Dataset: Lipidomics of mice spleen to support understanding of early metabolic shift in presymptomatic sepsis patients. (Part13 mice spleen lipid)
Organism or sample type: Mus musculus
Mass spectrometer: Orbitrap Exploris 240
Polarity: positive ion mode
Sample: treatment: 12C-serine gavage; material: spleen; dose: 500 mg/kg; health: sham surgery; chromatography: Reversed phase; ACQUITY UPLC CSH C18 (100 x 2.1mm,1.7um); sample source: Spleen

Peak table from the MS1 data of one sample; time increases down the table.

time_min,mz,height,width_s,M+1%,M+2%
14.05,1217.235,2.5e5,4,-,-
14.05,1288.270,2.3e5,11,-,-
14.05,1041.255,2.2e5,3,-,-
14.05,615.580,2.1e5,6,-,-
14.05,1370.364,2.0e5,6,-,-
14.06,666.687,8.0e5,5,54,-
14.06,1286.270,4.1e5,17,-,-
14.06,812.697,3.3e5,3,-,-
14.06,610.184,2.2e5,13,-,-
14.06,834.680,1.8e5,3,-,-
14.07,966.226,9.9e5,3,83,90
14.07,828.685,4.0e5,7,-,-
14.07,224.128,3.3e5,95,-,-
14.07,804.489,1.9e5,11,-,-
14.07,344.228,1.9e5,11,-,-
14.07,1022.290,1.7e5,3,-,-
14.08,878.700,6.4e5,5,64,-
14.08,242.121,2.0e5,12,-,-
14.09,760.666,2.4e5,3,-,-
14.09,677.548,2.1e5,3,-,-
14.09,515.446,2.0e5,3,-,-
14.09,672.594,1.8e5,3,-,-
14.09,459.383,1.8e5,3,-,-
14.10,884.713,5.5e5,3,56,-
14.10,793.614,3.7e5,4,62,-
14.10,653.548,3.3e5,4,-,-
14.10,648.593,2.8e5,3,-,-
14.10,666.640,2.6e5,5,-,-
14.10,834.607,2.5e5,3,-,-
14.10,1155.183,2.4e5,7,109,-
14.10,810.639,2.1e5,3,-,-
14.11,1144.273,2.0e6,3,97,94
14.11,1158.287,1.3e6,3,112,-
14.11,1190.313,9.6e5,5,103,-
14.11,634.614,8.2e5,4,59,-
14.11,656.595,5.7e5,5,46,-
14.11,1137.172,5.1e5,3,105,78
14.11,852.685,4.5e5,5,53,-
14.11,1141.213,3.6e5,4,-,-
14.11,758.606,3.3e5,6,43,-
14.11,438.379,2.9e5,13,-,-
14.11,1143.268,2.9e5,3,-,-
14.11,811.625,2.8e5,3,62,-
14.11,1100.218,2.6e5,4,91,50
14.11,1307.291,2.1e5,11,-,-
14.11,1142.198,2.0e5,5,-,-
14.11,856.681,1.9e5,4,-,-
14.11,688.622,1.7e5,4,-,-
14.12,1206.301,1.5e6,3,114,-
14.12,1331.226,1.2e6,11,53,26
14.12,648.629,7.1e5,4,43,-
14.12,686.440,6.6e5,34,-,-
14.12,1262.356,5.8e5,3,105,-
14.12,1252.224,5.4e5,6,61,51
14.12,1250.225,3.9e5,4,100,-
14.12,1157.270,3.3e5,3,-,-
14.12,982.253,3.3e5,4,-,-
14.12,1053.373,3.1e5,3,98,54
14.12,1308.294,3.0e5,7,100,-
14.12,1140.214,3.0e5,5,-,-
14.12,616.604,2.9e5,3,-,-
14.12,707.703,2.9e5,3,-,-
14.12,670.610,2.8e5,3,-,-
14.12,1180.294,2.3e5,4,-,-
14.12,674.609,2.1e5,4,-,-
14.12,679.564,1.8e5,3,-,-
14.12,745.549,1.8e5,10,-,-
14.13,1024.340,5.4e5,3,88,79
14.13,608.598,4.3e5,4,52,-
14.13,630.580,3.5e5,3,-,-
14.13,1356.252,3.5e5,7,-,-
14.13,983.250,3.2e5,3,-,-
14.13,1038.347,3.2e5,3,77,-
14.13,1052.373,2.8e5,3,-,-
14.13,702.413,2.7e5,14,-,-
14.13,710.518,2.5e5,12,-,-
14.14,820.664,1.7e6,4,55,16
14.14,701.525,2.3e5,6,-,-
14.14,1476.245,2.2e5,11,-,-
14.14,1233.369,2.1e5,3,-,-
14.14,836.636,1.9e5,4,-,-
14.15,1204.239,1.4e6,4,-,-
14.15,695.559,6.5e5,3,-,-
14.15,711.532,3.4e5,3,46,-
14.15,918.695,3.1e5,3,-,-
14.15,1310.299,2.8e5,5,-,-
14.15,854.700,2.7e5,7,68,-
14.15,1479.244,2.6e5,11,78,-
14.15,1252.328,1.8e5,3,105,-
14.15,1295.287,1.7e5,6,127,-
14.17,1225.302,1.6e6,5,93,68
14.17,1206.231,1.3e6,3,63,-
14.17,1224.302,1.1e6,3,-,-
14.17,723.532,9.6e5,18,32,-
14.17,690.603,8.7e5,3,47,-
14.17,1322.321,6.8e5,7,-,-
14.17,1283.368,6.8e5,11,66,-
14.17,770.258,5.3e5,3,-,-
14.17,771.259,4.3e5,3,74,-
14.17,1202.225,4.1e5,3,113,-
